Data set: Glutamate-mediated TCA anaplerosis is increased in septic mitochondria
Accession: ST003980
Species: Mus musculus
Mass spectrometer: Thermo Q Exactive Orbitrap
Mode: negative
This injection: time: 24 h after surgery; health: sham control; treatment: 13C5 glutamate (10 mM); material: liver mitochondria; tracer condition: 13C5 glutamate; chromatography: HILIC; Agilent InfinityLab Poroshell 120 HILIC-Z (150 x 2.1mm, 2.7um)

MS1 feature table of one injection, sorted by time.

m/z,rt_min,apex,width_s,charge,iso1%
122.025,14.01,1.3e6,103,-,-
136.041,14.01,4.9e5,486,-,-
190.055,14.04,3.9e6,3,1,8
189.065,14.06,2.5e6,2,2,14
217.004,14.06,1.6e6,18,-,-
110.976,14.06,1.0e6,103,-,-
142.051,14.06,2.1e5,19,-,-
228.198,14.07,1.3e6,45,-,-
96.960,14.08,3.4e6,19,-,-
145.087,14.08,1.7e6,29,1,8
94.030,14.08,1.1e6,244,-,-
151.063,14.08,3.5e5,7,-,-
437.188,14.08,2.3e5,17,1,25
75.009,14.09,1.2e6,252,-,-
133.015,14.11,3.3e6,4,-,-
473.165,14.11,2.3e5,9,1,20
432.060,14.14,4.5e5,11,1,12
141.016,14.14,2.4e5,5,-,-
433.057,14.14,9.6e5,14,1,15
139.007,14.14,3.0e5,14,-,-
227.091,14.15,2.4e5,28,-,-
137.028,14.18,2.1e6,8,-,-
185.044,14.18,9.2e5,181,-,-
115.004,14.18,5.8e5,8,-,-
131.035,14.18,5.7e5,32,-,-
94.981,14.18,3.2e5,109,-,-
151.063,14.26,3.3e5,4,-,-
119.035,14.26,2.4e5,5,-,-
96.960,14.30,4.4e6,2,-,-
147.030,14.30,4.4e5,20,-,-
279.100,14.31,3.5e6,10,1,14
223.021,14.31,1.8e6,187,-,-
305.024,14.31,5.8e5,191,-,-
151.063,14.31,3.5e5,4,-,-
246.982,14.31,3.3e5,68,-,-
152.047,14.31,3.1e5,10,-,-
263.014,14.31,3.0e5,68,-,-
96.960,14.33,4.8e6,3,-,-
127.002,14.34,9.9e5,201,-,-
142.021,14.34,8.9e5,204,-,-
119.035,14.34,3.2e5,4,-,-
129.020,14.34,3.1e5,42,-,-
156.991,14.34,2.1e5,192,-,-
316.189,14.35,2.0e5,10,-,-
181.010,14.39,5.8e5,167,-,-
115.921,14.39,5.7e5,248,-,-
161.082,14.39,3.9e5,22,-,-
119.035,14.39,2.9e5,21,-,-
108.997,14.39,2.1e5,175,-,-
139.007,14.40,4.0e5,15,-,-
565.050,14.49,9.0e5,10,1,17
293.115,14.50,3.4e6,10,1,15
315.097,14.50,8.6e5,10,1,16
587.032,14.50,3.1e5,10,1,15
127.015,14.52,1.2e6,176,-,-
301.082,14.52,6.6e5,10,1,14
164.072,14.52,2.5e5,11,-,-
261.089,14.53,6.4e5,10,1,18
133.052,14.55,2.3e5,16,-,-
188.057,14.56,5.0e6,4,1,8
210.039,14.56,6.5e5,8,1,7
151.063,14.56,3.0e5,8,-,-
193.074,14.57,1.2e6,8,-,-
128.036,14.57,6.9e5,10,-,-
315.134,14.57,6.3e5,12,1,19
144.067,14.57,4.9e5,15,1,6
346.057,14.57,3.1e5,10,1,14
606.076,14.59,6.6e5,8,1,19
302.152,14.59,6.1e5,12,1,19
318.111,14.59,3.5e5,8,1,16
375.155,14.60,4.8e5,10,1,18
167.033,14.62,4.0e5,14,-,-
145.051,14.64,7.4e5,16,1,9
151.063,14.68,3.0e5,5,-,-
166.997,14.70,3.0e5,7,-,-
103.040,14.71,4.8e6,3,-,-
205.074,14.74,4.3e5,9,-,-
119.035,14.75,2.4e5,2,-,-
150.031,14.77,2.1e6,9,-,-
172.014,14.77,5.3e5,8,-,-
151.063,14.77,2.4e5,4,-,-
254.017,14.77,2.1e5,8,-,-
488.238,14.78,2.0e5,10,1,26
101.025,14.80,1.5e6,200,-,-
105.038,14.80,1.3e6,79,-,-
293.115,14.81,3.3e6,11,1,15
298.132,14.81,5.0e5,10,-,-
145.015,14.83,1.8e6,17,1,5
166.997,14.85,4.2e5,9,-,-
119.035,14.85,3.0e5,14,-,-
151.063,14.85,2.6e5,5,-,-
186.114,14.92,3.7e5,36,-,-
332.126,14.92,2.3e5,8,1,19
151.063,14.98,2.6e5,18,-,-
261.129,15.03,2.8e6,18,1,12
119.035,15.05,2.6e5,7,-,-
245.079,15.06,4.8e5,8,1,10
307.168,15.06,2.0e5,15,-,-
259.095,15.13,1.1e6,9,1,10
282.949,15.13,4.0e5,69,-,-
264.111,15.13,2.1e5,9,-,-
88.988,15.14,7.3e5,22,-,-
336.860,15.18,3.1e5,26,-,-
358.842,15.18,2.1e5,29,-,-
200.946,15.19,1.2e6,63,-,-
216.910,15.19,1.1e6,30,-,-
178.964,15.19,4.8e5,39,-,-
260.874,15.20,3.8e5,52,-,-
194.928,15.20,3.5e5,15,-,-
119.035,15.20,2.4e5,3,-,-
115.040,15.23,8.0e5,63,1,6
118.942,15.23,5.5e5,32,-,-
238.892,15.23,3.2e5,32,-,-
131.072,15.24,1.2e6,22,1,7
205.036,15.24,3.1e5,19,-,-
148.953,15.28,2.7e6,5,-,-
151.063,15.28,2.7e5,7,-,-
213.075,15.29,2.0e5,11,-,-
148.953,15.32,3.5e6,6,-,-
113.022,15.32,1.1e6,182,-,-
345.144,15.32,4.2e5,14,1,22
159.103,15.33,1.7e6,106,-,-
99.007,15.33,4.0e5,165,-,-
99.009,15.33,3.3e5,247,-,-
119.035,15.33,3.1e5,13,-,-
332.126,15.37,1.1e6,10,1,15
296.185,15.38,2.2e5,149,-,-
265.084,15.38,6.8e5,8,1,12
318.111,15.44,5.5e5,10,1,15
148.953,15.49,4.8e6,7,1,1
280.160,15.49,1.4e6,34,1,13
151.063,15.49,2.9e5,4,-,-
145.087,15.50,1.7e6,15,-,-
357.090,15.50,9.7e5,11,-,-
159.067,15.50,3.4e5,16,1,9
558.067,15.55,1.1e6,9,-,-
580.049,15.55,2.6e5,10,-,-
145.087,15.58,2.3e6,5,-,-
538.019,15.59,2.7e5,12,1,15
379.137,15.60,4.7e5,10,-,-
560.001,15.60,2.7e5,12,-,-
148.953,15.62,2.0e6,6,-,-
462.034,15.62,8.3e5,12,1,16
145.087,15.66,3.3e6,4,-,-
122.025,15.66,1.1e6,137,-,-
177.041,15.66,4.0e5,21,-,-
119.035,15.66,2.9e5,15,-,-
175.098,15.67,1.7e6,10,-,-
151.063,15.67,2.4e5,3,-,-
145.087,15.72,4.1e6,4,-,-
119.035,15.74,3.0e5,8,-,-
103.040,15.76,4.3e6,3,-,-
129.093,15.79,1.3e6,17,1,7
173.082,15.79,1.2e6,37,1,8
255.086,15.82,2.8e5,29,-,-
119.035,15.84,3.0e5,8,-,-
110.976,15.85,1.1e6,37,-,-
162.894,15.85,4.1e5,23,-,-
160.893,15.85,2.9e5,23,-,-
333.114,15.86,6.9e5,10,1,15
283.030,15.86,2.6e5,195,-,-
164.890,15.86,2.0e5,23,-,-
338.131,15.87,2.8e5,10,-,-
159.894,15.88,3.0e5,24,-,-
156.895,15.88,2.5e5,23,-,-
151.063,15.88,2.0e5,2,-,-
103.040,16.00,4.5e6,2,-,-
161.082,16.00,3.6e5,36,-,-
103.040,16.04,4.4e6,5,-,-
151.063,16.07,2.2e5,14,-,-
103.040,16.15,4.2e6,4,-,-
175.098,16.16,3.9e6,20,1,7
119.035,16.16,2.9e5,11,-,-
87.045,16.20,4.7e6,4,-,-
151.063,16.29,2.0e5,4,-,-
309.094,16.32,4.0e5,20,-,-
227.091,16.33,2.8e6,35,1,10
146.091,16.33,1.4e6,21,1,9
103.040,16.34,4.5e6,5,-,-
73.030,16.34,8.8e5,44,-,-
178.052,16.37,2.2e5,20,-,-
173.010,16.40,5.2e5,10,1,8
129.020,16.40,3.3e5,15,-,-
119.035,16.40,2.6e5,8,-,-
302.152,16.42,2.3e5,11,1,21
191.020,16.43,2.5e6,12,1,6
111.009,16.43,4.1e5,14,-,-
103.040,16.46,4.7e6,7,-,-
143.035,16.46,2.2e5,20,-,-
243.136,16.48,8.8e5,11,1,13
314.210,16.48,2.9e5,18,1,16
138.020,16.49,3.3e5,21,-,-
119.035,16.58,2.5e5,4,-,-
286.240,16.62,4.6e6,28,1,18
157.087,16.62,4.8e5,219,-,-
119.035,16.62,2.5e5,10,-,-
368.243,16.66,3.3e5,28,-,-
327.136,16.68,1.2e6,22,1,20
300.194,16.68,2.1e5,13,1,14
87.045,16.77,5.1e6,3,-,-
159.103,16.88,3.3e6,35,-,-
145.087,16.88,2.4e6,3,-,-
191.020,16.88,5.9e5,12,1,6
119.035,16.88,2.6e5,13,-,-
159.103,16.96,3.6e6,3,-,-
121.030,17.03,1.8e6,34,1,7
237.075,17.04,2.1e5,26,1,12
111.082,17.06,1.0e6,28,-,-
172.099,17.06,8.3e5,44,1,10
155.072,17.07,4.6e5,35,-,-
145.087,17.09,2.3e6,14,-,-
127.077,17.12,3.0e5,39,-,-
325.176,17.20,3.2e5,14,-,-
243.172,17.21,5.1e6,31,1,13
119.035,17.21,2.3e5,14,-,-
119.035,17.28,2.4e5,4,-,-
103.040,17.32,4.6e6,28,-,-
119.035,17.32,2.7e5,4,-,-
385.247,17.36,2.2e5,14,1,20
119.035,17.43,2.5e5,10,-,-
103.040,17.47,3.8e6,6,-,-
119.035,17.56,2.0e5,3,-,-
110.976,17.64,1.3e6,94,-,-
127.015,17.64,1.0e6,44,-,-
159.099,17.66,2.8e5,4,-,-
119.035,17.70,2.3e5,17,-,-
288.183,17.72,2.5e5,80,-,-
160.106,17.74,5.1e6,12,-,-
156.103,17.79,1.2e6,232,-,-
323.110,17.80,9.7e5,39,-,-
103.040,17.82,3.1e6,7,-,-
127.015,17.82,9.8e5,6,-,-
122.025,17.82,8.5e5,5,-,-
285.133,17.82,2.9e5,17,1,18
145.087,17.86,1.0e6,3,-,-
89.025,17.92,6.9e5,13,-,-
103.040,17.93,3.3e6,17,-,-
119.035,17.93,2.5e5,5,-,-
145.087,17.94,1.1e6,5,-,-
127.015,17.94,8.9e5,8,-,-
115.921,17.94,4.9e5,4,-,-
145.087,18.00,1.2e6,3,-,-
115.921,18.02,5.1e5,8,-,-
119.035,18.02,2.1e5,8,-,-
295.113,18.05,9.6e5,10,-,-
127.015,18.05,8.0e5,4,-,-
121.030,18.05,7.7e5,5,-,-
122.025,18.07,7.9e5,13,-,-
287.243,18.07,4.2e5,44,1,7
145.087,18.08,1.3e6,5,-,-
96.960,18.08,5.0e5,6,-,-
341.196,18.12,2.6e6,15,1,18
286.240,18.12,2.4e6,43,-,-
121.030,18.13,8.1e5,13,-,-
319.214,18.14,7.4e5,15,-,-
89.025,18.14,5.9e5,5,-,-
423.199,18.14,4.6e5,16,-,-
155.072,18.17,4.2e5,34,-,-
159.107,18.18,7.8e5,5,-,-
122.025,18.18,7.5e5,6,-,-
96.960,18.18,5.6e5,9,-,-
145.087,18.19,2.0e6,6,-,-
161.110,18.19,3.5e5,38,-,-
101.025,18.21,6.8e5,6,-,-
103.040,18.23,3.4e6,2,-,-
127.015,18.23,9.0e5,10,-,-
89.025,18.23,6.9e5,4,-,-
145.087,18.24,2.7e6,3,-,-
122.025,18.24,7.7e5,6,-,-
159.100,18.24,7.1e5,9,-,-
159.107,18.29,4.3e5,5,-,-
148.041,18.29,4.2e5,6,-,-
119.035,18.29,2.2e5,4,-,-
145.087,18.33,4.5e6,2,-,-
159.108,18.34,2.0e5,8,-,-
127.015,18.38,8.5e5,5,-,-
119.035,18.38,2.3e5,5,-,-
159.107,18.39,3.8e5,13,-,-
119.035,18.42,2.4e5,6,-,-
103.040,18.48,3.6e6,4,-,-
103.040,18.52,3.5e6,4,-,-
295.113,18.56,5.3e5,11,1,16
174.060,18.56,2.1e5,10,-,-
73.030,18.57,5.3e5,41,-,-
316.168,18.59,2.6e5,11,1,20
103.040,18.60,3.9e6,4,-,-
146.091,18.64,8.8e5,27,1,9
103.040,18.65,4.2e6,8,-,-
227.091,18.65,8.9e5,26,1,11
103.040,18.66,4.1e6,2,-,-
263.141,18.71,1.3e6,10,1,16
324.115,18.76,2.0e5,11,-,-
121.030,18.77,1.2e6,196,-,-
165.020,18.77,1.2e6,14,1,9
127.015,18.77,1.0e6,23,-,-
142.124,18.77,5.8e5,87,-,-
103.040,18.78,4.7e6,7,-,-
144.067,18.85,4.3e5,40,1,6
103.040,18.86,4.4e6,3,-,-
103.040,18.89,4.8e6,5,-,-
399.263,18.95,2.0e5,10,-,-
145.087,19.04,2.7e6,44,-,-
174.114,19.04,4.9e5,61,-,-
119.035,19.04,2.5e5,5,-,-
103.040,19.09,5.0e6,12,-,-
148.041,19.10,5.0e5,197,-,-
103.040,19.13,4.4e6,3,-,-
359.160,19.13,8.6e5,9,1,18
150.002,19.13,5.7e5,54,-,-
316.168,19.17,1.0e6,8,1,17
99.007,19.18,2.1e5,60,-,-
119.035,19.23,2.5e5,7,-,-
342.241,19.29,4.9e5,12,1,20
378.205,19.30,2.1e5,12,1,23
175.098,19.33,2.8e6,19,1,8
131.072,19.33,2.6e5,37,-,-
241.193,19.35,3.6e5,8,1,15
345.277,19.35,3.0e5,9,1,23
113.022,19.36,6.3e5,52,-,-
181.010,19.36,4.2e5,40,-,-
415.319,19.36,3.1e5,9,1,23
374.214,19.36,2.3e5,10,-,-
356.257,19.36,2.2e5,9,-,-
227.177,19.37,3.4e5,8,1,12
285.256,19.37,2.4e5,10,-,-
246.982,19.38,3.0e5,18,-,-
263.014,19.40,5.4e5,30,1,8
427.021,19.40,2.3e5,15,-,-
169.049,19.41,5.0e5,128,-,-
223.021,19.42,3.1e6,127,1,7
345.017,19.42,6.0e5,25,1,8
103.040,19.43,3.6e6,4,-,-
305.024,19.43,2.1e6,68,1,9
387.028,19.43,1.1e6,37,1,12
350.152,19.43,2.1e5,19,1,26
283.030,19.44,2.8e6,17,1,5
127.002,19.44,1.5e6,128,1,4
203.024,19.44,1.5e6,17,1,6
365.033,19.44,1.4e6,14,-,-
202.030,19.44,6.7e5,16,-,-
447.037,19.44,5.4e5,14,1,18
187.011,19.44,5.0e5,15,-,-
229.058,19.44,3.3e5,18,-,-
284.030,19.44,2.8e5,15,1,30
367.031,19.44,2.4e5,13,-,-
241.070,19.44,2.3e5,15,-,-
291.009,19.44,2.1e5,63,-,-
202.027,19.45,1.4e6,18,1,15
159.067,19.45,3.1e5,25,-,-
469.031,19.45,2.6e5,34,1,15
236.993,19.47,2.0e5,18,-,-
156.991,19.48,2.6e5,46,-,-
327.056,19.48,2.2e5,18,-,-
269.014,19.48,2.1e5,16,-,-
245.035,19.49,3.3e5,21,-,-
463.014,19.50,4.1e5,22,-,-
359.016,19.50,2.6e5,12,-,-
325.018,19.50,2.3e5,19,-,-
185.031,19.50,2.1e5,17,-,-
301.115,19.52,2.4e5,20,-,-
299.007,19.53,2.5e6,23,1,8
381.011,19.53,1.4e6,23,-,-
111.082,19.53,1.0e6,21,1,9
237.075,19.53,6.1e5,16,1,12
174.993,19.53,3.3e5,23,-,-
261.030,19.53,3.2e5,26,-,-
383.119,19.53,3.0e5,17,-,-
189.980,19.53,2.8e5,20,-,-
220.997,19.53,2.6e5,24,-,-
339.000,19.53,2.5e5,22,-,-
284.992,19.53,2.0e5,17,-,-
202.988,19.54,5.9e5,25,-,-
399.097,19.54,2.5e5,21,-,-
155.072,19.55,4.2e5,27,1,11
189.009,19.57,1.1e6,25,-,-
317.093,19.58,4.1e5,28,-,-
103.040,19.60,4.3e6,2,-,-
185.044,19.60,1.3e6,126,-,-
209.005,19.60,2.3e5,70,-,-
116.929,19.62,6.1e5,190,-,-
267.047,19.67,2.5e5,87,-,-
137.025,19.72,9.7e5,15,1,7
93.035,19.75,7.4e5,16,-,-
240.125,19.75,2.7e5,15,1,17
170.083,19.76,1.3e6,17,-,-
296.185,19.80,4.0e5,110,-,-
171.067,19.80,3.8e5,14,-,-
127.077,19.80,2.5e5,30,-,-
127.015,19.91,1.3e6,85,-,-
119.035,19.98,2.2e5,20,-,-
357.313,20.04,2.0e5,27,1,26
115.921,20.08,1.0e6,147,-,-
312.145,20.13,2.7e5,15,-,-
282.949,20.14,2.4e5,92,-,-
145.087,20.15,2.5e6,23,-,-
96.960,20.15,2.0e6,134,-,-
99.926,20.15,2.1e5,148,-,-
311.141,20.16,1.3e6,14,-,-
122.025,20.18,1.1e6,201,-,-
103.040,20.19,5.1e6,3,-,-
